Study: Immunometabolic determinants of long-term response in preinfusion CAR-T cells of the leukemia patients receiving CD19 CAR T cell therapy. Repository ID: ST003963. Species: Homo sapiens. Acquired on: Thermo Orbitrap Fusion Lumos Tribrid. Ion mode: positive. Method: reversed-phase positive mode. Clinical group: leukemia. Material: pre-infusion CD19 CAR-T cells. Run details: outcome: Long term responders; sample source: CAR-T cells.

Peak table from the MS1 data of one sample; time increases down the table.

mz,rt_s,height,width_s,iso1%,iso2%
132.0034,725,6.0e5,3,-,-
144.9822,725,5.9e5,21,-,-
830.6842,725,3.9e5,6,-,-
800.6481,725,3.3e5,6,74,-
790.5590,725,2.1e5,4,-,-
154.9669,725,2.0e5,33,-,-
165.9828,726,6.8e5,18,-,-
113.9636,726,6.4e5,5,-,-
173.0301,726,4.2e5,6,-,-
126.9719,726,2.0e5,38,-,-
195.9935,727,4.8e5,27,-,-
145.0353,728,6.1e5,14,-,-
150.0142,728,3.3e5,6,-,-
113.9636,729,6.5e5,3,-,-
176.0135,731,1.9e5,34,-,-
131.1178,732,6.4e5,51,-,-
139.0178,732,2.3e5,9,-,-
130.0079,734,4.0e5,11,-,-
128.9507,734,3.0e5,8,-,-
118.0862,742,1.5e6,3,-,-
139.9878,742,5.9e5,15,-,-
137.9874,743,5.3e5,12,-,-
118.0862,744,1.5e6,13,-,-
186.9564,744,8.1e5,28,4,-
127.0866,744,2.8e5,8,-,-
110.0200,744,2.0e5,39,-,-
130.0079,744,4.6e5,10,-,-
113.1073,744,3.5e5,10,-,-
115.9640,744,2.1e5,3,-,-
137.9874,746,6.1e5,17,-,-
130.9664,746,3.9e5,9,-,-
115.0865,746,2.4e5,3,-,-
154.9903,747,9.0e5,45,-,-
199.9880,747,3.9e5,26,-,-
156.9660,747,2.3e5,24,-,-
236.9388,747,1.9e5,23,-,-
124.0869,749,4.4e5,5,-,-
127.0865,749,3.1e5,3,-,-
143.0396,750,6.5e5,35,-,-
120.0236,750,2.4e5,21,-,-
169.9773,750,8.4e5,27,6,-
128.9507,750,7.4e5,26,-,-
176.9720,750,3.9e5,25,-,-
111.0202,751,2.8e5,10,-,-
125.9863,752,7.1e5,3,-,-
193.9892,752,1.7e5,27,-,-
130.0079,753,4.4e5,12,-,-
162.9981,753,2.0e5,22,-,-
171.9929,754,4.0e5,24,-,-
111.9844,754,2.1e5,26,-,-
140.0817,757,6.1e5,3,-,-
129.1022,758,3.4e5,18,-,-
113.0709,758,4.0e5,8,-,-
126.1026,758,2.7e5,7,-,-
111.0916,760,1.9e5,9,-,-
131.0814,761,3.3e5,7,-,-
140.0818,762,8.7e5,5,-,-
140.0818,764,1.2e6,2,6,-
197.1033,764,7.7e5,7,8,-
129.1022,764,5.1e5,13,7,-
179.0928,764,4.9e5,9,9,-
124.0393,764,3.5e5,14,-,-
125.0709,764,3.4e5,20,-,-
126.0549,764,3.2e5,9,-,-
113.0709,764,6.3e5,7,-,-
115.0865,764,5.6e5,14,7,-
113.1073,765,5.2e5,27,-,-
125.9862,767,6.6e5,11,-,-
176.9720,767,4.1e5,8,-,-
199.9880,767,2.9e5,9,-,-
167.0128,767,2.7e5,8,-,-
236.9388,767,2.0e5,9,-,-
118.0862,767,1.3e6,4,-,-
186.9564,767,6.3e5,9,-,-
130.9663,767,5.2e5,4,-,-
171.9929,767,4.2e5,8,-,-
172.9771,767,3.7e5,9,-,-
145.0353,767,2.8e5,9,-,-
143.9969,767,1.9e5,14,-,-
158.0028,768,1.2e6,9,-,-
156.9660,768,2.2e5,10,-,-
118.0862,769,1.2e6,9,-,-
131.9742,770,1.9e5,27,-,-
124.0869,774,4.8e5,12,-,-
140.0818,774,3.2e5,11,-,-
137.1324,774,3.2e5,24,-,-
129.1022,775,4.4e5,4,-,-
197.1034,775,2.7e5,13,-,-
125.0363,776,3.6e5,21,-,-
127.0866,777,1.0e6,20,-,-
137.0708,779,2.1e5,12,-,-
195.1380,781,3.0e5,125,-,-
131.0523,781,2.1e5,13,-,-
127.0866,781,1.2e6,40,7,-
121.0841,781,1.9e5,97,-,-
137.1324,782,4.5e5,11,-,-
167.0895,783,2.8e5,82,-,-
129.1022,784,6.4e5,9,-,-
137.0708,784,2.0e5,6,-,-
171.1128,785,2.1e5,42,-,-
129.0658,786,4.9e5,29,-,-
462.1467,786,4.5e5,124,-,-
242.2016,786,2.6e5,124,-,-
116.0526,786,4.1e5,67,-,-
257.1932,786,2.2e5,72,-,-
127.0753,786,2.0e5,15,-,-
124.0393,787,5.7e5,21,-,-
129.1022,788,6.3e5,5,-,-
141.1022,788,2.1e5,40,-,-
329.0053,788,6.1e5,144,-,-
157.0972,789,6.1e5,123,-,-
463.1473,789,1.9e5,53,-,-
255.1776,790,3.1e5,60,-,-
115.0865,791,7.4e5,28,-,-
113.1073,791,7.2e5,20,-,-
129.1022,791,6.2e5,61,-,-
137.1324,791,5.5e5,8,-,-
171.0764,791,5.5e5,123,-,-
137.0708,791,2.4e5,7,-,-
185.0922,791,6.5e5,80,-,-
114.0549,791,5.2e5,24,-,-
137.0650,791,4.3e5,137,-,-
169.0971,791,2.2e5,79,-,-
201.1234,792,3.7e5,77,16,-
167.1066,792,2.9e5,120,-,-
173.1284,793,1.0e6,109,-,-
187.1078,793,5.3e5,72,11,-
145.0972,793,4.9e5,76,-,-
116.0705,793,3.2e5,64,-,-
163.1481,793,2.1e5,121,-,-
143.1179,793,1.8e5,40,-,-
113.1073,794,8.8e5,5,-,-
195.1227,794,1.9e5,123,-,-
130.0862,795,1.8e5,65,-,-
114.0549,796,5.9e5,7,-,-
137.1324,796,5.6e5,4,-,-
111.0552,796,4.4e5,50,-,-
145.1336,796,3.9e5,119,-,-
181.1588,796,2.6e5,121,-,-
155.1067,796,2.6e5,116,-,-
137.0708,796,2.4e5,9,-,-
115.0865,797,6.6e5,4,-,-
113.0709,797,5.5e5,30,-,-
143.1067,797,2.1e5,114,-,-
129.0910,797,1.9e5,110,-,-
113.1073,799,7.8e5,5,-,-
115.0865,799,6.7e5,4,-,-
125.0709,799,4.7e5,120,-,-
167.0815,799,2.2e5,114,-,-
132.1212,799,2.1e5,137,-,-
182.9853,800,9.1e5,85,-,-
130.0498,800,4.6e5,30,-,-
160.0605,801,1.7e5,76,-,-
125.0363,803,7.0e5,27,8,-
327.0083,803,6.9e5,144,-,-
124.0393,803,6.7e5,19,-,-
137.1324,803,6.6e5,6,-,-
129.0658,803,5.9e5,19,-,-
171.1379,803,3.4e5,117,-,-
153.0911,803,2.7e5,124,-,-
123.0804,803,2.6e5,122,-,-
152.0707,803,2.5e5,119,-,-
155.0703,803,2.3e5,117,-,-
164.0566,803,2.1e5,78,-,-
124.0586,803,1.9e5,23,-,-
183.1017,803,1.7e5,50,-,-
113.0345,804,6.0e5,30,-,-
114.0549,804,5.9e5,9,12,-
173.0920,804,4.6e5,125,-,-
139.0501,804,4.2e5,37,-,-
141.0910,804,2.5e5,119,-,-
123.1168,804,2.4e5,46,-,-
390.1124,804,2.4e5,31,-,-
157.1223,804,2.1e5,92,-,-
185.1537,804,2.1e5,120,-,-
165.0658,804,2.1e5,117,-,-
118.0862,804,1.2e6,4,-,-
127.0753,804,2.5e5,70,-,-
244.2456,804,1.9e5,30,-,-
389.1118,806,8.4e5,36,-,-
125.0363,806,7.0e5,20,-,-
155.0815,806,6.6e5,126,-,-
115.0865,806,6.4e5,5,-,-
126.0549,806,6.1e5,35,-,-
170.0811,806,4.9e5,126,-,-
138.0549,806,3.0e5,123,-,-
137.0708,806,2.1e5,10,-,-
183.0765,806,2.0e5,123,-,-
108.0444,806,1.8e5,55,-,-
137.1324,807,6.9e5,5,-,-
127.0390,807,6.0e5,31,-,-
197.1536,807,3.0e5,124,-,-
128.0706,807,2.7e5,123,-,-
157.0608,807,2.0e5,121,-,-
158.0029,808,1.5e6,4,-,-
186.9564,808,9.8e5,4,-,-
128.9507,808,8.4e5,5,-,-
113.1073,808,7.2e5,20,9,-
130.0079,808,7.1e5,2,-,-
130.9664,808,5.8e5,4,-,-
